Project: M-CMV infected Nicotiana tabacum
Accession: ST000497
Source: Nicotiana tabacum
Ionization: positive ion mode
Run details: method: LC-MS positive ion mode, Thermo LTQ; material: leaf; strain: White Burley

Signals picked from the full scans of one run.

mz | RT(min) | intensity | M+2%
685.6 | 3.19 | 1.4e4 | -
536.1 | 3.19 | 1.1e4 | -
318.3 | 3.19 | 1.1e4 | -
374.3 | 3.20 | 2.2e4 | -
272.2 | 3.20 | 1.8e4 | -
442.3 | 3.20 | 1.5e4 | -
447.3 | 3.20 | 1.1e4 | -
710.5 | 3.21 | 3.2e4 | -
726.5 | 3.22 | 3.5e4 | 20
538.2 | 3.22 | 2.4e4 | -
348.2 | 3.22 | 2.3e4 | -
248.1 | 3.22 | 1.1e4 | -
477.1 | 3.22 | 1.1e4 | -
373.3 | 3.22 | 9.7e3 | -
347.4 | 3.22 | 2.3e4 | -
477.4 | 3.22 | 2.2e4 | -
450.3 | 3.22 | 1.7e4 | -
359.3 | 3.22 | 1.4e4 | -
138.1 | 3.22 | 1.3e4 | -
290.1 | 3.22 | 1.3e4 | -
317.3 | 3.22 | 1.2e4 | -
276.2 | 3.22 | 1.1e4 | -
540.2 | 3.23 | 2.3e4 | -
516.8 | 3.23 | 1.9e4 | -
659.4 | 3.23 | 1.8e4 | -
449.1 | 3.23 | 1.6e4 | -
255.2 | 3.23 | 1.5e4 | -
451.0 | 3.23 | 1.4e4 | -
298.0 | 3.23 | 1.3e4 | -
303.5 | 3.24 | 2.1e4 | -
346.3 | 3.24 | 1.7e4 | -
877.0 | 3.24 | 1.6e4 | -
855.4 | 3.24 | 1.4e4 | -
262.2 | 3.24 | 1.2e4 | -
511.4 | 3.24 | 1.2e4 | -
345.3 | 3.24 | 1.1e4 | -
397.1 | 3.25 | 2.3e4 | -
426.1 | 3.25 | 1.5e4 | -
423.3 | 3.25 | 1.4e4 | -
699.9 | 3.25 | 1.1e4 | -
